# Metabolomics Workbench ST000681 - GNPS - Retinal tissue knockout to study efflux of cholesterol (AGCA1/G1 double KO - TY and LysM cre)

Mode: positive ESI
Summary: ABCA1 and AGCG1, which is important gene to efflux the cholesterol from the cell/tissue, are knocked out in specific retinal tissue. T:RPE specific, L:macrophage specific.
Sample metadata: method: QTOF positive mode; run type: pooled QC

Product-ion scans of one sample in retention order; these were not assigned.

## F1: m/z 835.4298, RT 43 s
strong (>30%): 835.4224 421.2205
medium (5-30%): 448.2277 431.2079 418.2220 417.2192 297.1316 279.1216 133.0645
weak (<5%): 439.2347

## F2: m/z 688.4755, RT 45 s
strong (>30%): 513.1798 274.2743
medium (5-30%): 688.4849 500.3820 471.1687 453.1608 379.1072
weak (<5%): 483.3517 476.2950 415.2100 212.2366

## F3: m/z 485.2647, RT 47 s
strong (>30%): 437.1938
medium (5-30%): 447.2042
weak (<5%): 353.1852

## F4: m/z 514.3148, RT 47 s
strong (>30%): 437.1921
medium (5-30%): 514.3171 485.1646 454.1608 447.2035 100.1120
weak (<5%): 497.3678 485.2553

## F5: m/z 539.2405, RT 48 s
strong (>30%): 539.2366 437.1955 415.2122
medium (5-30%): 518.3152 514.4253 514.3937 514.3249 514.2977 514.1858 501.2907 497.3610 485.1645 447.2043 380.1104 135.0822 125.1083
weak (<5%): 518.3746 472.1822 454.1727 454.1538 371.2199 281.1373

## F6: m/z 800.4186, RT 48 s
strong (>30%): 644.4467 415.2103 230.2474
medium (5-30%): 539.2375 437.1945 432.2360 386.2047 369.1802
weak (<5%): 119.0856

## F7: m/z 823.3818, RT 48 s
strong (>30%): 823.3794 437.1931
medium (5-30%): 644.4492 415.2111 409.1739 369.1808 230.2472

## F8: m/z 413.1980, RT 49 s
strong (>30%): 230.2471 133.0646
medium (5-30%): 413.1976 279.1213 263.1289 212.2386

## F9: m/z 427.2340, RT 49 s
strong (>30%): 427.2346 413.1955 279.1216 230.2472 59.0628
medium (5-30%): 413.3178 413.2916 395.1849 263.1269 133.0647
weak (<5%): 410.3137

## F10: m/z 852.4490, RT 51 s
strong (>30%): 438.1960 437.1915

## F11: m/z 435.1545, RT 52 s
strong (>30%): 435.1571 397.2004
medium (5-30%): 418.2206 414.2283 369.1823 304.3016 263.1267 135.0793 120.0885 119.0860
weak (<5%): 313.1225 207.1020 136.0835 133.0643

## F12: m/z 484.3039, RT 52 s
strong (>30%): 435.1600 397.1988
medium (5-30%): 484.3069 418.2189 414.2272 263.1273 88.1127
weak (<5%): 313.1174

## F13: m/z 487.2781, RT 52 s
strong (>30%): 484.3094 435.1573 397.2017
medium (5-30%): 418.2131 414.2272 263.1295 59.0630
weak (<5%): 484.3734 435.2385 119.0863

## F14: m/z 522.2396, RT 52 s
strong (>30%): 449.1503 393.0873
medium (5-30%): 522.2421 487.2840 484.3048 435.1597 397.2003 337.0233
weak (<5%): 260.9917

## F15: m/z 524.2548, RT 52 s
strong (>30%): 451.1652 449.1492
medium (5-30%): 524.2593 507.2275 433.1521 395.1011 393.0865 387.1919 331.1313
weak (<5%): 522.2415 377.0924

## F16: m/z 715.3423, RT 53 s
strong (>30%): 451.1649 437.1937
medium (5-30%): 715.3471 524.2606 433.1564 395.1020 387.1944 377.0925 331.1309
weak (<5%): 507.2282 449.1490 301.1424

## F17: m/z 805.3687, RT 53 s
strong (>30%): 437.1941
medium (5-30%): 805.3698 451.1641 391.1829
weak (<5%): 715.3446

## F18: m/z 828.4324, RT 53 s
strong (>30%): 437.1942 414.2282 397.2015
medium (5-30%): 828.4377 805.3764 432.2403 415.2151 391.1879 263.1282 119.0855
weak (<5%): 451.1668

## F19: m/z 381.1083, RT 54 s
strong (>30%): 163.0749
medium (5-30%): 381.1081 343.1537

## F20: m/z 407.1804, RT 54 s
strong (>30%): 407.1789 381.1115 163.0750
medium (5-30%): 360.1809 343.1541
weak (<5%): 381.2547 381.2061 351.0898 133.0634

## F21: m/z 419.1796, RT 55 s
strong (>30%): 419.1822 415.2129 119.0857
medium (5-30%): 398.2078 281.1387 135.0799 133.0650

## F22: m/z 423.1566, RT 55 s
strong (>30%): 423.1575 419.1831 415.2114
medium (5-30%): 406.1662 398.2059 350.1007 281.1409

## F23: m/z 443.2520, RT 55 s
strong (>30%): 443.2514 423.1545 419.1816 415.2138 59.0633
medium (5-30%): 406.1669 398.2044 350.1018 281.1368 119.0849
weak (<5%): 147.1164

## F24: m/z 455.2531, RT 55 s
strong (>30%): 455.2547 423.1544 59.0629
medium (5-30%): 443.2556 419.1852 415.2106
weak (<5%): 443.3365 406.1636

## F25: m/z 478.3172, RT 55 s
strong (>30%): 478.3202 455.2531 455.1671
medium (5-30%): 461.2198 443.2569 423.1548 419.1855 415.2123

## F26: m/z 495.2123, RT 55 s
strong (>30%): 495.2149 478.3219 455.2529 455.1628
medium (5-30%): 461.2215 434.2586 423.1539
weak (<5%): 419.1819 415.2117

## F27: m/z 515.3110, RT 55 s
strong (>30%): 515.3132 495.2164 478.3232
medium (5-30%): 455.2553 455.1730 59.0633
weak (<5%): 461.2265

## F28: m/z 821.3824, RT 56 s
strong (>30%): 515.3127 495.2162 437.1924 407.1820
medium (5-30%): 821.3892 479.2426 478.3201 455.2551 453.1705
weak (<5%): 455.1731

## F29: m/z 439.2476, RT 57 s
strong (>30%): 321.2381 261.1127 119.0854
medium (5-30%): 439.2503 299.2611 133.0636
weak (<5%): 305.1742

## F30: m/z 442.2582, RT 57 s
strong (>30%): 442.2607 439.2472 439.1998 321.2402 261.1116
medium (5-30%): 425.3102 397.2080 299.2614 175.1336 133.0649 119.0860 59.0516
weak (<5%): 305.1766 263.1312

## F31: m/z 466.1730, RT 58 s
strong (>30%): 449.1501 442.3377 442.2589 439.1987 425.3113 393.0884 337.0228
medium (5-30%): 466.1784 439.2470 406.1651 321.2430 299.2645 261.1136 175.1358 133.0638
weak (<5%): 439.1551 397.2078 263.1277

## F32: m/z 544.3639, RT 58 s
strong (>30%): 544.3640
medium (5-30%): 498.3353 498.2231 449.1481 393.0889 88.1127
weak (<5%): 527.1880 481.1787 466.3570 466.2317 466.1849 442.3439 442.2566 439.2487 439.2001 425.3094 337.0283

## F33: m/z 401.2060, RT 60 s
strong (>30%): 401.2086 366.1405 274.2744 59.0619
medium (5-30%): 384.1928 366.2608 279.0925 234.1218 233.1154 188.1136 187.1115 160.1194 159.1148 134.0676 133.0634 119.0843 89.1166 88.1120
weak (<5%): 366.3122 256.2634 120.0875

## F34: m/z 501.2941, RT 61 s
strong (>30%): 501.2959 491.2315
medium (5-30%): 491.3541 484.3549 419.1971 415.2101 401.2120 366.1409 274.2723 119.0844 59.0616
weak (<5%): 401.2953 360.2639

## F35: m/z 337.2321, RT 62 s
strong (>30%): 318.3001 256.2637
medium (5-30%): 299.2573 133.0643 59.0623

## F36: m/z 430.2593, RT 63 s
strong (>30%): 365.1368 351.0984 318.3012
medium (5-30%): 413.2035 365.2608 365.2086 351.2542 351.1943 337.2215 299.2593 256.2635 133.0635 119.0844 88.1137
weak (<5%): 355.2164 279.1213 133.0973

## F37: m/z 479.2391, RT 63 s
strong (>30%): 479.2388 419.1828 365.1374 351.0993 318.3000
medium (5-30%): 435.2583 430.3929 430.3249 430.2710 430.2303 365.2289 337.2290 299.2585 279.1202 256.2646
weak (<5%): 430.3034 413.2005 413.1823 337.2013 337.1314 333.2936 317.1100

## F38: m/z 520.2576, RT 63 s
strong (>30%): 503.2301 479.3267 479.2405
medium (5-30%): 520.2549 419.1844 365.1364 351.1007 318.3025
weak (<5%): 435.2631

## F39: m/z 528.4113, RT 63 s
strong (>30%): 528.4066 503.2295 479.3254 479.2422
medium (5-30%): 520.2644 511.3885 447.1738 419.1862 371.2267 365.1360 351.1026 318.3020 217.0986 133.0846
weak (<5%): 353.1900 177.1106

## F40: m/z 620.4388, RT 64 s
strong (>30%): 620.4374 616.4641 528.4092 479.3283
medium (5-30%): 603.4089 599.4412 503.2340 479.2333 419.1842 371.2214 277.2192 177.1112 133.0857
weak (<5%): 616.1913 616.1648 511.3963 511.3773 459.2881 447.1672 365.1360 351.1014 274.2758

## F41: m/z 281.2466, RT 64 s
strong (>30%): 151.0277 150.0259 149.0227
medium (5-30%): 281.2485 263.2351 207.0927 135.0784 122.0309 121.0280 57.0719

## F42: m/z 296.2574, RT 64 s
strong (>30%): 149.0227
medium (5-30%): 296.2554 279.1585 205.0867 151.0271 150.0251

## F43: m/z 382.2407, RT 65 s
strong (>30%): 335.1262
medium (5-30%): 313.1421 205.0858 149.0223

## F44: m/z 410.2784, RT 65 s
strong (>30%): 335.1265
medium (5-30%): 382.2852 313.1423 205.0883 149.0216
weak (<5%): 382.2444

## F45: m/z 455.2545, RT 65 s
strong (>30%): 455.2559 335.1258 59.0622
medium (5-30%): 410.3159 410.2830 410.1707 382.2499 313.1436 205.0879
weak (<5%): 410.2616 335.2571

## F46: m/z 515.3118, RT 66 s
strong (>30%): 515.3118 484.3845 456.2881 59.0621
medium (5-30%): 484.3060 467.3541 455.2560 455.1708 335.1262 327.2007
weak (<5%): 484.2688 467.3169 455.3590 439.2499 410.2658 397.2017 382.2752 313.1372 229.2168 177.1156 156.1372 133.0845

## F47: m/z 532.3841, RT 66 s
strong (>30%): 532.3835 515.3113
medium (5-30%): 515.3835 484.3835 484.3354 467.3595 456.2858 455.2538 455.1644 403.2371 335.1255 133.0847
weak (<5%): 457.2987 327.1970 277.2180

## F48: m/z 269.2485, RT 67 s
strong (>30%): 267.1709 211.1082 149.0225
medium (5-30%): 252.1911 155.0463
weak (<5%): 267.1983 267.1379 109.1039

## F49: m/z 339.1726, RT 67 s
strong (>30%): 321.2400 301.1400 149.0211
medium (5-30%): 339.1774 313.2250 313.1446 283.1042 227.0480 205.0855
weak (<5%): 321.1945 279.1969

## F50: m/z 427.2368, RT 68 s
strong (>30%): 397.2003
medium (5-30%): 427.2393 263.1267 207.1006 135.0787 133.0645 119.0839 59.0626
weak (<5%): 199.1112

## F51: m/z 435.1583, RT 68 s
strong (>30%): 435.1593 397.1985
medium (5-30%): 427.2651 427.2334 263.1275 207.1000

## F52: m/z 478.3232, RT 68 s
strong (>30%): 478.3213
medium (5-30%): 435.1558 397.2007
weak (<5%): 434.2521 427.2369 263.1273 207.1002

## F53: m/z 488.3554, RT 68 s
strong (>30%): 478.3223
medium (5-30%): 488.3582 471.3330 435.1603 434.2609 415.2082 397.2004 119.0857

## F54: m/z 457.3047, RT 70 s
strong (>30%): 448.3430
medium (5-30%): 399.2501 299.1606 59.0629
weak (<5%): 383.3306 161.1319

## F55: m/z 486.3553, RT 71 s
strong (>30%): 448.3420
medium (5-30%): 486.3551 457.2947 399.2495 88.1123
weak (<5%): 457.2451

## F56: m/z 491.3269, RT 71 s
strong (>30%): 491.3236 448.3395
medium (5-30%): 486.3586 457.2975 457.2591 399.2502 184.0726
weak (<5%): 299.1621

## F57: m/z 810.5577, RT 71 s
strong (>30%): 810.5569 590.3190 531.2468
medium (5-30%): 793.5347 590.4235 576.4084 559.3801 491.3240 448.3431 407.2545 397.1994
weak (<5%): 385.2701 146.9794 133.0848

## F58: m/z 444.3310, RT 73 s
strong (>30%): 444.3357 440.3563 440.2935 427.3039 424.3441
medium (5-30%): 440.2249 424.2905 423.3506 423.3308 399.2479 355.2249 337.2188 337.1467 315.1806 283.1726 203.1288 177.1098 165.0894 149.0230 133.0851 121.0639 119.0827

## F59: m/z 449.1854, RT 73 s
strong (>30%): 449.1868 444.3355 440.3516 440.2873 427.3064 424.3407 315.1807 243.0158
medium (5-30%): 444.3031 427.2167 424.2930 423.3303 417.1644 393.0868 355.2356 337.2164 233.1882 213.0040 165.0911 165.0323 147.0208 117.0095

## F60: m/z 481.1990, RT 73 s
strong (>30%): 481.2002 449.3452
medium (5-30%): 449.2899 449.1867 444.3359 427.3052 424.3421 315.1797 243.0174
weak (<5%): 423.3322
